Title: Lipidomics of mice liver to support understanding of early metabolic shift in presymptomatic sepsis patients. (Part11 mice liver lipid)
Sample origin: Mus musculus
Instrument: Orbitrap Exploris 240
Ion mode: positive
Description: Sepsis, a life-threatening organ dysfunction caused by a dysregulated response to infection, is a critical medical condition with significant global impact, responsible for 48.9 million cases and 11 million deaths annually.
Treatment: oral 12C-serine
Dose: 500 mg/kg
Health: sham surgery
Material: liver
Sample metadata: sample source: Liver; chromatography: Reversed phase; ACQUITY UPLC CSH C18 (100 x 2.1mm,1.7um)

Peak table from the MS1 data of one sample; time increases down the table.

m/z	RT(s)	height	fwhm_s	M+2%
962.515	800	4.0e5	6	-
666.580	800	3.9e5	3	-
792.087	800	3.8e5	5	-
638.564	800	3.7e5	3	-
908.669	800	3.6e5	7	-
707.500	800	3.6e5	3	-
1111.322	800	3.3e5	5	-
795.427	800	2.6e5	8	-
788.577	801	6.3e5	8	-
686.572	801	6.1e5	3	-
835.616	801	6.1e5	8	-
812.101	801	5.5e5	4	-
985.731	801	4.7e5	7	-
780.466	801	4.5e5	7	-
839.493	801	4.5e5	7	-
782.242	801	4.5e5	4	-
1212.896	801	4.3e5	7	-
848.655	801	4.2e5	7	-
803.370	801	3.5e5	4	-
962.115	801	3.1e5	8	-
1213.397	801	2.5e5	6	-
908.238	802	1.9e6	4	65
565.567	802	1.4e6	6	-
638.656	802	1.3e6	5	-
824.279	802	6.9e5	5	-
997.341	802	4.9e5	7	-
803.093	802	4.8e5	8	-
603.496	802	4.5e5	3	-
587.549	802	4.1e5	4	-
610.625	802	3.9e5	8	-
864.642	802	3.8e5	5	-
777.129	802	3.7e5	6	-
973.720	802	3.3e5	7	-
1224.248	802	3.2e5	10	-
1241.917	802	2.9e5	6	-
802.633	802	1.2e6	6	-
772.584	802	1.1e6	4	-
793.585	802	6.8e5	7	-
833.950	802	6.2e5	5	-
824.115	802	5.0e5	4	-
767.458	802	4.7e5	4	-
962.715	802	4.7e5	5	-
725.543	802	4.4e5	5	-
783.079	802	4.3e5	5	-
788.471	802	4.3e5	7	-
786.601	802	4.3e5	12	-
1027.180	802	3.9e5	5	-
761.008	802	3.6e5	4	-
1227.909	802	3.4e5	3	-
916.084	802	2.8e5	5	-
824.449	802	2.5e5	7	-
840.649	803	2.0e6	5	-
1138.251	803	1.9e6	6	21
1049.156	803	1.1e6	5	-
853.637	803	3.5e5	8	-
985.531	803	3.5e5	7	-
653.512	803	3.4e5	3	-
815.598	803	3.4e5	5	-
1072.234	804	2.3e6	6	92
1191.317	804	2.1e6	6	-
1190.316	804	1.7e6	7	-
1086.249	804	1.3e6	6	92
1050.152	804	1.2e6	6	72
804.593	804	7.9e5	7	-
1065.133	804	7.9e5	5	100
759.224	804	7.1e5	3	-
1020.557	804	5.7e5	5	-
822.642	804	5.2e5	4	-
997.141	804	4.9e5	5	-
1031.764	804	3.8e5	4	-
843.797	804	3.4e5	5	-
1020.357	804	3.1e5	5	-
1008.548	804	2.7e5	4	-
1227.156	804	2.5e5	5	-
1133.277	804	2.3e5	9	-
855.632	804	2.0e5	4	-
1194.221	804	1.6e6	29	-
683.501	804	1.4e6	5	-
780.590	804	6.3e5	4	-
690.603	804	5.2e5	7	-
1270.939	804	4.7e5	4	-
1195.313	804	4.6e5	5	-
748.621	804	4.6e5	5	-
1271.190	804	4.2e5	3	-
1256.184	804	3.8e5	7	-
1008.949	804	3.7e5	7	-
872.647	804	3.5e5	4	-
704.618	804	3.5e5	3	-
800.269	804	3.2e5	3	-
778.799	804	3.2e5	7	-
927.491	804	3.1e5	5	-
1285.699	804	2.8e5	7	-
862.635	804	2.4e5	3	-
820.500	804	2.3e5	5	-
739.886	804	2.2e5	11	-
666.578	805	3.3e5	3	-
1032.167	805	3.0e5	6	-
1020.157	805	2.9e5	5	-
1300.211	805	2.9e5	5	-
742.414	805	2.8e5	5	-
1299.960	805	2.7e5	3	-
670.222	805	2.4e5	3	-
850.605	805	2.3e5	4	-
952.301	805	2.0e5	3	-
872.817	806	4.2e5	6	-
1034.379	806	4.1e5	3	-
1329.226	806	3.7e5	4	-
929.270	806	3.4e5	3	-
1043.573	806	3.4e5	6	-
1031.965	806	3.2e5	6	-
1043.775	806	3.1e5	7	-
1036.381	806	3.1e5	3	-
1055.385	806	3.1e5	4	-
1285.450	806	2.8e5	5	-
645.485	806	2.8e5	3	-
1314.471	806	2.7e5	5	-
750.707	806	2.6e5	7	-
1225.327	806	2.4e5	3	-
1222.329	806	2.3e5	9	-
866.663	806	4.8e5	7	-
742.271	806	3.8e5	5	-
338.342	806	3.5e5	20	-
1066.792	806	3.4e5	5	-
1067.193	806	3.2e5	5	-
1055.584	806	3.2e5	5	-
767.146	806	3.1e5	7	-
863.143	806	3.1e5	5	-
882.491	806	2.9e5	3	-
974.124	806	2.8e5	3	-
767.289	806	2.8e5	5	-
891.996	806	2.7e5	4	-
1343.744	806	2.2e5	3	-
882.827	806	2.2e5	5	-
1066.991	807	4.1e5	5	-
1078.601	807	4.0e5	5	-
828.650	807	3.4e5	5	-
882.324	807	3.1e5	4	-
1078.400	807	2.8e5	5	-
784.016	807	2.6e5	4	-
901.841	807	2.0e5	3	-
973.926	807	2.0e5	4	-
1314.720	807	1.9e5	3	-
849.272	808	6.5e5	7	-
1055.183	808	4.3e5	4	-
774.637	808	3.4e5	7	-
759.142	808	3.2e5	4	-
851.269	808	3.0e5	7	-
978.761	808	2.2e5	10	-
911.346	808	4.2e5	5	-
921.352	808	4.2e5	3	-
892.165	808	4.1e5	5	-
1101.616	808	3.1e5	4	-
911.513	808	2.9e5	5	-
1344.241	808	2.8e5	3	-
1102.016	808	2.8e5	5	-
1090.206	808	2.7e5	3	-
1090.009	808	2.7e5	3	-
242.121	808	2.4e5	10	-
1343.492	808	2.3e5	3	-
1089.807	808	2.0e5	4	-
902.004	808	2.0e5	4	-
967.211	809	1.6e6	3	74
1162.283	809	8.0e5	5	-
1141.205	809	5.0e5	3	-
877.159	809	4.2e5	3	-
1140.203	809	4.1e5	4	-
1010.250	809	4.0e5	5	-
606.582	809	3.7e5	3	-
1175.282	809	3.5e5	8	-
628.565	809	3.3e5	3	-
1155.180	809	3.1e5	3	96
1113.224	809	3.0e5	5	-
800.599	809	2.8e5	5	-
1113.826	809	2.6e5	3	-
921.520	809	2.6e5	4	-
1102.201	809	2.5e5	4	-
800.745	809	2.4e5	5	-
512.416	809	2.4e5	10	-
220.935	809	2.3e5	10	-
580.567	809	2.2e5	3	-
1358.249	809	2.2e5	3	-
1113.023	809	2.1e5	4	-
1079.001	809	2.0e5	3	-
1125.033	809	2.0e5	5	-
775.869	809	1.9e5	5	-
1118.223	810	6.0e5	5	100
1176.292	810	5.9e5	5	86
1011.251	810	5.8e5	5	-
930.692	810	3.8e5	4	-
1084.344	810	3.7e5	6	-
1166.282	810	3.7e5	5	-
850.669	810	3.5e5	5	-
833.620	810	3.4e5	5	-
1025.261	810	2.8e5	4	-
930.860	810	2.4e5	4	-
282.905	810	2.3e5	10	-
940.532	810	2.3e5	3	-
1174.285	810	2.1e5	4	-
775.724	810	2.0e5	5	-
1113.425	810	4.3e5	5	-
